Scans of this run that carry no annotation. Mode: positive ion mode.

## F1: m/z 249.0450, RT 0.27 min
101.0081 7
104.1068 36
106.1187 7
116.0696 13
129.0040 26
143.0249 19
144.0234 7
145.1022 13
146.0364 8
147.0126 65
149.0127 9
155.0205 7
159.0130 6
160.0996 25
161.0309 56
162.0307 6
171.0130 11
172.0207 6
173.0324 18
177.0220 41
178.0140 13
185.0398 13
189.0218 11
191.0140 9
191.0437 8
195.0151 6
197.0707 8
197.2369 10
202.9933 9
203.0374 5
204.0439 5
207.0323 19
213.0267 5
221.0526 10
223.0631 7
249.0442 100

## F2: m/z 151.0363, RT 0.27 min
82.0140 3
84.0117 4
86.9916 3
98.0077 8
98.9754 17
100.0166 5
100.1398 3
101.0106 6
105.0014 6
105.0207 5
106.0066 5
107.0193 10
109.9860 4
110.0079 8
111.0090 10
118.0371 4
119.0157 20
127.9938 6
128.0207 100
129.0249 15
130.0184 6
132.1060 6
137.0279 47
139.9947 3
140.0314 13
145.9826 4
146.0045 7
146.0289 90
146.9979 10
147.0279 3
148.0320 3
149.0421 10

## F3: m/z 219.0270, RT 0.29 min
75.0975 8
84.0764 10
87.0433 8
104.0682 48
116.0629 7
117.0752 8
126.0596 10
127.0489 10
128.1089 7
129.0165 5
129.0756 14
142.9239 12
144.0994 11
152.0677 8
172.0990 39
174.9688 8
178.9889 7
186.9749 10
201.0835 9
202.0390 7
209.0440 9
219.0290 100

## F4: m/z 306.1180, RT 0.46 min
98.0613 4
123.0852 4
127.0156 4
127.0383 100
128.0436 11
130.0535 12
130.0834 4
135.0535 4
143.0321 5
151.0390 3
155.0829 4
162.0275 5
163.0631 3
172.9883 5
177.0114 4
177.0321 5
205.0491 4
207.9601 5
221.0278 3
221.0940 3
229.0651 4
231.0455 8
243.0484 4
251.0010 3
257.0827 4
259.0976 38
260.0981 6
263.0641 4
265.0272 4
269.0467 5
271.0776 4
275.0205 4
290.1100 5
291.0182 4
291.0773 6
304.1389 4

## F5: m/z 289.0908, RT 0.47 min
81.0306 5
85.0257 5
86.0311 5
90.9245 8
97.0303 4
127.0384 100
131.0462 6
143.0004 4
143.8645 2
145.0494 16
160.0574 4
169.0529 8
170.0383 3
175.0369 5
176.0494 7
185.0367 4
187.0457 5
199.0524 3
201.0623 2
203.0547 21
229.0882 52
231.0654 6
234.9939 6
244.0174 5
245.1101 4
251.0638 9
263.0741 4
269.0780 3
271.8902 5
289.0899 84

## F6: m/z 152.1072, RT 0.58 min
107.9624 6
120.8669 7
121.0447 7
121.0664 71
122.0660 6
123.0346 6
123.0824 7
152.1092 100

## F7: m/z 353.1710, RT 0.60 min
122.0666 9
124.9899 10
127.0358 9
143.0079 14
148.0765 27
149.0667 11
158.9892 11
160.0165 7
160.0755 100
161.0798 12
162.0841 8
177.0446 8
185.0143 7
193.1250 7
200.0152 6
200.9818 6
203.0233 30
204.9829 6
219.0054 6
221.0342 22
231.9893 12
245.0381 11
246.0526 7
249.8484 7
263.0631 7
263.9898 9
281.0547 8
289.9915 7
307.0520 14
310.1309 29
322.1262 30
328.1620 8
336.1850 9
337.3195 8
351.0639 16
353.1665 97

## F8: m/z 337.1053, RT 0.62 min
135.0459 59
147.0437 30
160.0566 100
163.1452 37
169.0079 63
185.0597 57
187.0390 26
189.1166 33
206.9788 39
212.9360 61
230.1234 52
237.0278 52
251.0715 33
258.9664 26
263.0663 52
273.0627 85
274.9764 57
275.0259 59
309.0815 67

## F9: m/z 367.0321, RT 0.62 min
127.0368 12
130.9439 13
135.1175 16
143.0035 16
160.0758 100
163.1497 15
176.9890 16
186.9656 24
188.9884 21
212.9967 25
216.9776 16
220.9953 16
229.8263 13
233.9919 15
234.9930 63
236.9887 13
244.9918 19
252.9599 16
253.0160 28
259.7962 16
273.0291 13
274.0105 16
275.0252 98
276.0176 17
292.0289 13
293.0388 15
303.0077 23
304.0177 13
315.0137 16
321.0300 52
322.1295 33
335.8925 14
339.0396 26
347.0213 21
362.0570 18
365.1060 51

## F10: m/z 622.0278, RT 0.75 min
138.0925 3
167.9994 3
168.9552 3
200.9677 2
202.8693 2
206.9690 4
215.8862 2
245.9380 8
249.0430 2
250.9094 3
269.9318 2
271.0371 2
274.9331 5
286.0172 2
287.8978 3
287.9424 3
288.9327 3
289.9551 3
290.9341 3
291.9384 6
292.9188 3
307.0242 3
327.9867 3
333.0056 3
368.0039 3
385.3002 4
393.9785 2
397.0716 6
413.9787 5
457.9794 2
475.9779 4
477.9683 6
534.7611 2
540.0023 8
619.4297 3
622.0291 100

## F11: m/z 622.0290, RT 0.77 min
246.9208 4
247.9261 3
250.9124 4
254.9219 3
267.9418 3
269.9370 4
271.0103 2
272.9286 4
291.9427 3
301.9186 4
308.9394 4
327.9478 3
329.9440 5
331.9537 5
344.0663 3
370.9189 3
392.9662 3
393.9884 5
397.0717 12
398.0692 5
403.9149 4
413.9917 5
421.9664 4
430.9634 5
432.1298 3
455.8859 3
473.4926 3
475.9953 12
477.9980 5
504.9221 3
540.0262 7
556.0743 4
564.9362 4
572.0916 4
619.2266 3
622.0287 100

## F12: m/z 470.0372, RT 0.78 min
110.9564 12
139.0405 11
145.0287 11
163.0389 12
166.0882 11
198.9702 34
214.9848 13
215.9856 13
216.9800 80
229.0867 51
232.9977 18
233.9902 12
234.9937 100
235.9919 16
237.0060 14
240.9749 42
252.9475 12
254.9842 18
265.0004 12
277.9598 12
282.9901 29
294.9649 14
294.9924 35
300.9795 11
302.9745 27
306.9937 14
312.9986 15
339.0193 12
359.0299 12
361.0219 51
427.0507 28
428.9387 14
429.0144 21
445.0530 14
447.0235 47
448.0294 18

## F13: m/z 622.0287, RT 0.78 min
125.0507 3
127.0374 3
136.0770 3
146.0059 5
169.0514 4
228.9731 3
229.0890 3
232.9245 3
243.9391 3
245.9410 3
247.9296 9
250.9069 3
252.9368 4
265.9480 4
266.9344 5
271.9314 3
287.9431 8
288.9323 3
311.9649 4
329.9540 5
331.0042 3
331.9545 3
338.1102 4
345.1461 3
365.1325 4
368.9889 3
397.0739 17
398.1029 5
411.9709 3
415.9606 3
475.9763 3
540.0033 6
540.4078 3
541.2274 4
571.2589 3
622.0291 100

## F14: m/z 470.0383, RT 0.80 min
134.0913 11
137.0630 13
158.9753 15
198.9684 43
198.9995 14
199.9737 18
216.9838 28
229.0606 12
229.0923 31
232.9947 12
234.9919 20
236.9902 13
240.9833 43
252.9757 26
252.9963 24
258.9904 33
264.9790 23
266.9964 12
270.9893 11
282.9932 23
295.9924 15
302.9688 14
306.9736 14
320.9987 24
326.0129 18
343.0148 64
344.0173 17
355.0193 14
360.0209 12
361.0201 100
418.8339 13
429.0159 22
431.0434 14
445.0259 15
447.0258 36
448.0228 21

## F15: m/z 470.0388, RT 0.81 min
158.0477 10
158.9743 10
175.0385 10
180.9504 11
185.9629 12
186.9659 14
188.9889 12
190.9633 12
198.9689 52
216.9784 68
218.9732 11
229.0862 15
233.9858 12
234.9906 56
235.9911 11
240.9548 17
240.9802 45
241.9830 13
252.9937 34
258.9886 12
271.0008 30
282.9919 15
283.9936 11
294.9889 21
301.0072 14
301.9667 14
302.9450 10
302.9785 14
308.9800 11
343.0120 61
345.0114 10
361.0196 100
429.0121 44
430.0192 20
447.0231 48
448.0210 10

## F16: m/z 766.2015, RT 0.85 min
81.0345 4
105.0193 3
127.0385 88
127.0762 5
135.0494 4
145.0496 7
146.0585 8
151.0386 8
169.0499 8
179.0732 6
187.0335 3
198.9693 3
227.0931 3
231.0465 8
235.0684 14
235.9888 3
277.0042 4
281.0844 5
321.0641 4
353.0918 5
357.0997 4
363.0769 5
375.0128 4
375.0931 100
375.6641 3
376.1016 13
377.1090 3
387.0633 3
389.1652 3
392.1170 9
395.2013 4
397.0714 32
499.1093 4
572.1715 4
607.9176 3
725.9998 4

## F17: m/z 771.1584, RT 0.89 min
85.0295 5
127.0390 25
128.0433 4
152.0557 4
153.0549 3
167.0737 5
179.0744 3
193.0470 5
195.0555 3
237.0315 4
271.0290 6
313.0423 3
327.1681 3
340.9073 3
341.0608 4
348.0268 3
353.0858 3
365.0062 5
375.0247 4
375.0945 12
376.1045 3
377.0944 9
392.1335 3
394.1754 3
396.2463 5
397.0729 100
398.0767 14
399.0515 5
399.0811 7
399.1228 13
401.0836 3
437.0691 3
540.1793 4
544.8669 4
615.8322 3
649.0579 3

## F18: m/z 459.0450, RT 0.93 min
139.0298 12
147.0406 10
164.9880 9
179.0097 8
186.0716 9
190.9966 7
200.9945 7
201.0917 12
208.0022 7
229.0857 100
230.0862 14
233.0779 14
237.0327 14
255.0365 10
262.0832 8
268.0214 10
273.0381 8
279.0448 8
296.9698 14
297.0310 9
313.0174 13
343.0260 9
345.0415 18
352.0375 14
363.0170 20
363.0685 26
364.0172 8
370.9959 20
372.8308 7
388.0699 21
403.1475 9
405.0890 11
413.0338 8
431.0421 33
449.0526 8
454.0663 8

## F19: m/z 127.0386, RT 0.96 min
84.9645 18
85.9691 8
93.0115 10
102.9682 6
110.9738 5
111.9939 8
127.0383 100

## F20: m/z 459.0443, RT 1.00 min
127.0383 21
142.0708 8
154.9962 8
159.0392 7
166.0714 8
193.0890 6
201.0071 14
219.0213 16
229.0861 100
230.0880 12
234.9647 8
238.0353 8
249.0426 6
249.0648 6
253.0151 8
255.0397 6
268.9762 6
273.0321 6
293.1125 7
301.0052 8
327.0338 14
329.0607 10
345.0176 6
346.0466 7
363.0544 9
364.0548 9
366.0052 7
369.0697 9
373.0577 12
385.0694 6
390.9579 11
413.0304 11
431.0503 22
433.0445 12
434.0573 6
449.0683 7

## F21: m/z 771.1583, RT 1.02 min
127.0404 12
128.0421 4
145.0493 3
149.0203 3
167.0648 4
182.9859 3
217.0325 3
226.9556 3
250.0641 4
271.0387 4
281.0643 3
291.0367 3
339.0792 5
375.0928 10
376.0921 6
377.1058 7
383.4467 3
387.0567 4
394.1590 5
396.1690 4
396.7457 4
397.0150 4
397.0755 100
398.0786 18
399.0799 5
399.1247 10
399.4360 4
401.1271 5
411.9680 3
466.9275 4
473.1988 3
475.8409 3
494.9846 3
622.0517 3
626.0426 3
715.1212 3

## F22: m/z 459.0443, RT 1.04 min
83.0001 11
109.0296 9
127.0356 8
156.9795 9
175.0367 17
192.9549 9
203.0224 9
218.9940 9
219.0186 16
229.0004 14
229.0878 100
230.0863 27
233.0738 14
237.0282 54
240.1018 11
261.0276 9
266.9125 18
270.9753 9
286.0495 11
345.0494 23
349.0534 12
362.9140 10
363.0551 46
371.0102 9
375.7876 11
387.2927 11
398.0551 10
405.0645 11
414.9975 21
422.1236 9
431.0515 31
442.5314 11
449.0554 17
451.0618 11
454.0587 18
457.0952 9

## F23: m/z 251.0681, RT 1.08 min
128.0394 7
163.0322 8
204.1018 8
224.0331 9
230.0638 12
234.9438 10
251.0656 100

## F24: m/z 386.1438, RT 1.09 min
87.0035 7
91.0523 12
98.9832 14
121.0662 100
122.0592 6
127.0371 9
134.1359 6
145.0525 9
148.0489 8
151.0384 8
175.1461 9
177.0552 10
188.0300 6
213.0799 11
255.9547 11
266.0637 8
295.0130 10
300.0981 5
301.1414 9
327.9496 13
342.1515 7
361.0515 7
363.0532 6
384.1676 10
386.1425 61

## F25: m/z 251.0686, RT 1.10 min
105.0289 8
122.9164 8
146.9946 13
148.0203 7
152.0547 7
161.0600 8
188.9325 7
197.0693 8
205.0520 8
206.9884 9
209.0265 8
216.0302 9
224.0752 7
227.0307 8
233.0983 11
234.0390 11
248.9855 14
251.0650 100

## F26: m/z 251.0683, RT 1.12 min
91.0513 13
100.0426 9
139.0386 6
162.0860 8
222.9995 6
232.0332 6
235.0563 6
251.0663 100

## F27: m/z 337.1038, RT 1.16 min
127.0372 9
161.0114 4
163.1431 5
177.1693 8
189.0922 7
209.0080 5
219.0098 3
235.0629 10
238.0294 4
274.1003 4
278.0420 5
286.0605 3
291.0598 4
318.0912 5
335.1874 5
337.1040 100

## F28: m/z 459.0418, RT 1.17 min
121.0655 10
127.0413 18
147.0495 15
151.0354 10
158.9952 18
159.0472 15
193.0848 11
205.9666 10
219.0231 18
225.0066 12
229.0340 15
229.0883 100
230.0888 44
233.0806 10
237.0216 23
251.0870 13
255.0260 27
257.0191 11
265.0454 15
269.0222 9
276.0002 18
276.1325 16
297.0304 22
317.0849 9
344.9351 12
345.0501 20
351.7136 9
363.0526 31
369.0561 10
369.9704 16
387.0009 18
387.0575 16
397.0718 10
405.0430 10
410.0051 11
431.0499 19

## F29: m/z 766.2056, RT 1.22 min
85.0278 3
126.9801 2
127.0393 100
128.0398 8
129.0457 3
145.0527 3
151.0408 7
169.0518 3
177.0365 1
193.0511 2
213.0406 2
227.0539 1
230.0405 1
231.0526 4
232.0577 3
235.0610 7
249.0580 2
311.0704 2
327.0433 1
339.0700 4
340.0862 2
353.0883 5
375.0934 96
376.0486 2
376.1005 11
377.0962 2
389.1152 1
392.1193 16
393.1313 2
397.0139 3
397.0734 43
398.0817 4
443.0716 2
552.6979 1
705.1310 2
726.0915 2

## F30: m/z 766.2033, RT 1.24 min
85.0289 2
127.0393 98
128.0439 8
129.1358 1
145.0473 4
146.0532 3
149.0331 1
150.9655 1
151.0390 2
152.0380 1
169.0490 4
193.0520 1
217.0522 1
222.8091 1
231.0437 2
249.0630 2
271.0423 2
311.0858 1
321.0632 1
322.0663 1
338.9998 1
339.0370 1
339.0764 1
353.0826 1
357.0870 2
375.0273 4
375.0936 100
375.6547 1
376.0971 12
377.0948 2
387.0720 1
391.1906 1
392.1198 6
394.1234 1
397.0750 37
398.0754 3

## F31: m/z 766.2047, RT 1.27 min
78.1126 1
108.0604 1
127.0151 3
127.0392 83
128.0445 6
145.0491 3
151.0367 4
164.0546 1
169.0508 8
178.0409 2
205.0717 1
231.0502 4
235.0587 1
249.0588 2
261.0336 3
308.9918 1
353.0839 3
357.0966 3
358.0576 1
375.0915 100
376.0969 12
387.0756 1
389.1310 2
389.1840 2
392.1184 11
393.1089 1
393.3905 2
394.1248 2
397.0183 3
397.0757 48
398.0783 6
432.9901 1
451.9363 2
462.9801 1
605.0239 2
649.8696 1

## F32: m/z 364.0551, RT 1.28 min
105.0306 33
127.0378 100
145.0519 9
169.0634 10
170.9715 12
170.9964 9
181.0886 11
183.1069 9
188.9833 10
198.9948 12
200.0869 10
201.0058 15
211.0276 11
213.0031 13
215.0738 11
231.0162 10
234.9793 20
237.0251 10
238.0370 10
239.0266 12
241.0779 12
244.1691 9
255.0220 19
257.0350 11
260.9821 17
266.9961 12
273.0400 12
275.0229 10
278.9934 10
301.0185 12
309.1382 9
323.0343 12
339.0371 17
348.0976 9
358.0264 17
362.1631 16

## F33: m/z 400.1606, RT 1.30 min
93.0686 1
97.0272 1
98.9748 1
99.0478 1
103.0507 1
121.0653 38
122.0674 4
127.0379 3
128.0420 1
140.0715 1
145.0500 2
152.1085 15
153.1104 1
164.0812 1
187.0563 2
194.1157 1
202.0917 1
227.0540 1
229.0819 1
236.9746 1
256.0233 1
267.0547 1
312.0760 1
314.1620 5
315.1630 1
316.7872 1
343.0034 1
355.0492 1
356.1681 7
357.1749 1
377.6978 1
379.1748 1
393.0514 1
398.0412 1
398.0808 5
400.1609 100

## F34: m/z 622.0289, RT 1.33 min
147.0425 4
183.0436 4
192.0395 5
212.9167 4
219.0111 5
227.9142 5
230.8931 5
235.0260 5
244.9165 4
245.9380 4
250.0156 5
250.9168 4
289.0848 6
290.9286 6
301.0293 4
317.0266 6
323.1069 12
351.9521 4
355.0981 14
355.9959 5
365.1391 5
372.9870 5
375.0697 6
375.9666 4
391.9828 8
395.1713 4
411.9808 7
475.9281 4
477.9897 6
479.0866 6
509.0571 4
529.0591 4
539.9922 11
558.0192 5
618.8725 4
622.0300 100

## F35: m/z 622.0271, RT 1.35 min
77.9279 5
151.0331 7
175.1214 4
196.9693 5
203.9692 5
207.0230 4
237.0227 5
241.0507 6
246.9388 6
247.9364 5
263.9466 8
269.0356 4
287.9500 6
295.9342 4
311.9569 4
320.0590 5
331.6809 6
331.9557 11
335.9997 4
351.9624 5
355.0901 6
356.9873 5
377.1452 5
391.9762 5
397.0763 5
400.0356 6
433.0132 4
441.0529 4
455.9833 6
475.9834 5
488.0106 4
492.9486 4
540.0089 13
558.0112 5
587.0605 6
622.0254 100

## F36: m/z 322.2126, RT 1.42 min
112.1123 11
116.0688 4
117.0331 3
145.0251 19
146.0297 4
146.1685 7
149.0591 6
152.0586 4
153.0569 4
161.0453 4
171.0927 5
177.0542 99
178.0601 4
183.0818 3
188.0165 4
192.9897 7
196.0290 3
217.1050 5
226.9521 4
227.0225 6
231.0488 6
231.1246 4
234.1114 54
236.1182 4
246.9273 5
248.1236 5
267.1398 6
274.9112 4
278.0403 3
281.0786 12
289.2066 5
299.0956 10
304.2100 4
305.1776 10
320.0798 5
322.2101 100

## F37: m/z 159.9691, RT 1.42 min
84.0777 18
89.9441 19
97.9722 34
107.9908 22
113.9604 22
114.9710 56
117.0562 12
118.0327 40
119.0488 27
123.0826 21
131.9700 43
132.0802 100
133.9913 19
135.0251 24
141.0896 33
141.9534 30
142.0639 43
143.0738 56
144.0494 25
145.0387 37
146.1643 77
146.9626 19
149.0601 24
159.9673 59

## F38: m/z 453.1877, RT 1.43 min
121.0263 4
144.0464 6
147.0435 5
160.0745 29
161.0743 9
177.0364 5
184.0712 4
184.9504 5
186.0524 4
195.0584 4
202.0847 8
203.0650 4
204.9883 5
205.1363 4
211.0695 4
229.0427 4
229.0813 6
236.9938 5
237.9905 8
269.1678 4
278.9994 5
288.1409 4
290.1589 5
301.0715 7
319.0532 4
321.0058 4
322.1365 4
329.0439 4
378.9734 4
387.0055 6
390.0233 4
390.1461 5
408.1462 7
409.2023 5
412.1215 5
453.1843 100

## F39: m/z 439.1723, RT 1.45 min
81.0336 2
109.0277 1
127.0363 4
130.0695 2
133.0519 2
134.0556 3
142.0762 2
146.0604 3
147.0558 2
148.0749 20
149.0783 2
160.0757 52
161.0805 8
172.0774 3
177.0517 2
186.0895 1
191.1192 5
202.0859 8
211.0785 2
263.0509 2
276.0901 1
292.1281 1
315.0461 2
316.0948 2
353.0306 2
353.1583 2
372.1079 2
378.9955 2
395.1662 3
396.1749 2
398.0436 2
405.2070 1
408.1267 3
409.0720 2
418.0299 2
439.1701 100

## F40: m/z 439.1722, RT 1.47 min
84.0452 7
115.0575 17
130.0888 7
139.0383 25
143.0634 7
146.0637 8
147.0432 6
148.0755 31
160.0748 57
161.0798 21
170.0608 8
177.0060 6
177.0579 7
188.9720 9
189.0364 7
191.0480 8
191.1171 7
196.2316 8
198.0250 7
226.1600 7
235.9746 7
251.0800 6
251.9820 13
263.0928 7
297.0217 8
305.0640 9
321.1561 8
328.0430 9
374.0577 9
375.1510 8
396.0914 8
408.1142 8
423.1739 8
436.1831 10
437.1670 22
439.1752 100

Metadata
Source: Citrus sinensis
MS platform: maXis 4G
Preparation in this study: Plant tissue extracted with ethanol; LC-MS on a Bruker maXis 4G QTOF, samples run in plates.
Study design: Citrus trees in groves affected by huanglongbing (HLB, citrus greening) were sampled for leaves, roots and budwood, and extracted with ethanol for untargeted metabolomics. The design compares tissues and disease ratings across rootstocks, scions and groves.
Material: Budwood
Genotype: rootstock: Swingle
Strain: Valencia
Health: Sick
Hlb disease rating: 4
Study: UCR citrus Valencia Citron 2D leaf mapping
